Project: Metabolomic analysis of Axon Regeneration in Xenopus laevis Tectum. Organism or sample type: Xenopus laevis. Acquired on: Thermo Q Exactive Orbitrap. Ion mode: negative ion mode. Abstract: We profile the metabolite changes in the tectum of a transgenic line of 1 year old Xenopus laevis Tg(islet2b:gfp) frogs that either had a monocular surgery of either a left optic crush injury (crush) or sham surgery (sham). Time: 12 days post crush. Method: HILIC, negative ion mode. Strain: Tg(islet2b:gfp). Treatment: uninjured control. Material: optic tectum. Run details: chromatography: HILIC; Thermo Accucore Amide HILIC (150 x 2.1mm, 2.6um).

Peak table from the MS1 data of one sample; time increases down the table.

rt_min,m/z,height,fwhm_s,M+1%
5.54,129.9749,3.3e4,7,-
5.54,242.9438,1.7e4,9,-
5.54,172.8297,1.5e4,6,-
5.54,164.8993,1.4e4,8,-
5.54,91.0131,1.2e4,12,-
5.54,144.8928,1.2e4,6,-
5.54,163.9074,1.1e4,10,-
5.54,152.8834,1.1e4,7,-
5.54,200.9977,1.1e4,13,-
5.54,130.9557,1.0e4,5,-
5.54,128.9321,8.4e3,10,-
5.61,132.8696,1.8e4,6,-
5.61,112.9824,8.6e3,4,-
5.63,157.8716,1.5e5,12,-
5.63,135.9701,5.4e4,9,-
5.63,159.8687,5.1e4,7,-
5.63,167.9311,2.3e4,4,-
5.63,172.0833,2.1e4,5,-
5.63,146.9651,2.0e4,7,-
5.63,182.0220,1.1e4,10,-
5.63,172.0820,1.1e4,5,-
5.63,100.0028,1.0e4,4,-
5.63,169.9282,8.8e3,5,-
5.65,178.8798,1.5e4,6,-
5.68,180.9725,1.5e5,14,2
5.68,102.9557,7.6e4,7,-
5.68,248.9606,5.2e4,9,-
5.68,238.9317,3.6e4,8,-
5.68,173.0844,3.4e4,8,-
5.68,316.9482,2.5e4,6,-
5.68,150.9407,2.1e4,7,-
5.68,231.0709,2.0e4,9,-
5.68,306.9195,2.0e4,4,-
5.68,228.9028,1.4e4,9,-
5.68,222.7903,1.3e4,5,-
5.68,160.9147,1.1e4,6,-
5.68,254.7628,1.0e4,6,-
5.68,156.0558,1.0e4,5,-
5.68,192.0509,9.5e3,17,-
5.68,190.8179,8.1e3,4,-
5.70,134.8650,1.5e5,3,-
5.72,82.9529,1.3e5,16,-
5.72,116.9275,1.2e5,3,-
5.72,186.1031,3.3e4,7,-
5.72,132.9224,2.2e4,4,-
5.72,136.8906,1.5e4,5,-
5.73,152.8857,1.7e4,9,-
5.75,115.9196,6.7e4,5,-
5.75,99.9246,2.3e4,5,-
5.77,160.9176,7.1e4,9,-
5.77,150.8887,4.8e4,9,-
5.77,142.9281,1.4e4,6,-
5.77,117.9276,1.3e4,6,-
5.77,174.9333,1.2e4,7,-
5.77,161.9177,8.5e3,7,-
5.79,116.9274,1.4e5,5,-
5.79,145.9227,3.8e4,7,-
5.79,189.9206,3.8e4,6,-
5.79,84.9499,2.4e4,8,-
5.79,135.9700,2.2e4,7,-
5.79,179.8917,2.1e4,5,-
5.79,131.9146,2.1e4,9,-
5.79,218.9632,1.6e4,17,-
5.79,128.9586,9.3e3,5,-
5.79,114.9330,8.7e3,10,-
5.79,172.0826,8.6e3,7,-
5.80,80.9736,1.3e5,12,-
5.80,104.9527,1.3e4,10,-
5.86,134.8937,2.0e5,6,-
5.86,115.9196,1.2e5,6,-
5.86,116.9275,1.0e5,8,-
5.86,136.8907,6.7e4,9,-
5.86,132.9225,5.6e4,9,-
5.86,135.8938,2.2e4,10,7
5.86,142.9281,1.4e4,6,-
5.86,116.9198,1.3e4,12,9
5.86,132.8992,1.1e4,7,-
5.86,219.9917,9.5e3,5,-
5.86,254.1247,9.3e3,17,-
5.87,172.9406,1.2e4,15,-
5.91,92.9268,1.1e4,9,-
5.96,136.8907,2.4e4,12,-
5.96,105.0182,2.2e4,9,-
5.96,135.9700,1.6e4,12,-
5.96,128.9586,1.3e4,10,-
5.96,384.9357,1.0e4,12,-
5.96,374.9069,9.1e3,12,-
6.00,80.9736,1.2e5,6,-
6.00,82.9706,4.4e4,8,-
6.00,104.9527,2.1e4,7,-
6.08,134.8937,3.2e4,5,-
6.13,157.8717,1.0e4,3,-
6.15,132.8668,1.5e5,6,-
6.15,134.8639,8.3e4,4,-
6.15,136.8621,3.9e4,5,-
6.15,155.8733,3.0e4,6,-
6.17,180.9724,6.2e4,5,-
6.17,170.9435,1.6e4,7,-
6.17,238.9316,1.2e4,7,-
6.19,102.9557,3.4e4,4,-
6.19,248.9605,2.7e4,7,-
6.19,162.8383,2.6e4,6,-
6.19,160.8412,2.3e4,4,-
6.19,82.9707,2.1e4,5,-
6.19,136.8609,1.4e4,5,-
6.19,157.8717,1.2e4,4,-
6.19,190.9280,1.1e4,5,-
6.19,92.0058,1.1e4,7,-
6.19,316.9481,1.1e4,8,-
6.22,180.9724,5.1e4,3,-
6.22,164.8354,9.0e3,6,-
6.31,102.9556,9.1e3,4,-
6.41,160.8412,9.8e4,3,3
6.41,180.9724,7.2e4,6,3
6.41,80.9736,4.8e4,6,-
6.41,164.8354,3.1e4,3,-
6.41,190.9279,2.8e4,5,-
6.41,248.9605,2.6e4,9,-
6.41,170.8701,2.2e4,4,-
6.41,132.8668,2.1e4,3,-
6.41,170.9435,1.8e4,6,-
6.41,102.9556,1.6e4,7,-
6.41,238.9316,1.6e4,6,-
6.41,82.9707,1.5e4,4,-
6.41,180.8990,1.4e4,4,-
6.41,172.8672,1.4e4,4,-
6.41,105.0182,1.2e4,5,-
6.41,316.9481,1.1e4,10,-
6.41,258.9160,1.1e4,6,-
6.41,128.9585,1.0e4,6,-
6.41,189.9310,9.6e3,4,-
6.41,129.9748,8.4e3,7,-
6.41,248.8871,8.3e3,5,-
6.48,160.8413,3.6e4,3,-
6.55,102.9556,1.9e4,8,-
6.55,132.8668,9.0e3,7,-
6.64,112.9845,2.1e5,7,-
6.64,238.9316,1.6e4,6,-
6.64,132.8669,1.1e4,6,-
6.66,180.9724,5.2e4,6,3
6.68,102.9557,2.4e4,3,-
6.68,170.9436,1.8e4,6,-
6.68,82.9707,1.6e4,4,-
6.68,208.9343,8.5e3,5,-
6.68,104.9527,8.3e3,5,-
6.76,80.9736,5.8e4,5,-
6.76,82.9707,2.4e4,4,-
6.76,92.0058,1.3e4,5,-
6.76,105.0182,1.2e4,6,-
6.76,104.9527,1.2e4,4,-
6.76,92.9268,9.3e3,10,-
6.89,180.9724,3.7e4,6,-
6.89,92.0058,8.6e3,4,-
6.90,170.9435,1.3e4,5,-
6.97,80.9736,5.2e4,3,-
6.97,82.9707,1.8e4,3,-
6.97,92.0058,1.2e4,3,-
6.97,82.9529,9.3e3,3,-
6.99,172.0873,7.6e4,4,10
6.99,180.9724,6.4e4,4,-
6.99,208.0643,3.0e4,4,-
6.99,238.9316,1.7e4,4,-
6.99,160.8412,1.4e4,3,-
6.99,316.9481,1.3e4,5,-
6.99,162.8383,1.3e4,3,-
6.99,208.9342,1.2e4,6,-
6.99,210.0614,1.0e4,4,-
6.99,306.9194,1.0e4,4,-
6.99,128.9585,9.2e3,6,-
6.99,104.9527,9.1e3,7,-
6.99,228.9027,9.0e3,5,-
7.13,80.9736,5.4e4,3,-
7.13,102.9556,3.2e4,4,-
7.13,170.9435,2.1e4,9,-
7.13,92.0058,1.5e4,3,-
7.13,104.9527,1.2e4,4,-
7.18,91.0024,1.1e5,4,-
7.22,180.9724,8.3e4,9,-
7.22,164.8354,7.0e4,4,-
7.22,172.0873,5.8e4,4,-
7.22,190.9279,4.8e4,4,-
7.22,170.8701,4.2e4,4,-
7.22,248.9605,3.9e4,9,-
7.22,132.8668,3.8e4,4,-
7.22,172.8672,2.4e4,4,-
7.22,180.8990,2.2e4,4,-
7.22,258.9161,2.1e4,4,-
7.22,134.8639,2.0e4,7,-
7.22,102.9557,1.9e4,5,-
7.22,134.8651,1.6e4,5,-
7.22,189.9311,1.5e4,4,-
7.22,316.9481,1.5e4,9,-
7.22,158.8459,1.5e4,3,-
7.22,248.8871,1.2e4,4,-
7.22,174.9554,1.2e4,8,-
7.22,137.0082,1.1e4,4,-
7.22,136.8621,1.1e4,4,-
7.22,326.9036,9.6e3,4,-
7.22,204.9437,8.4e3,7,-
7.22,235.0836,8.3e3,8,-
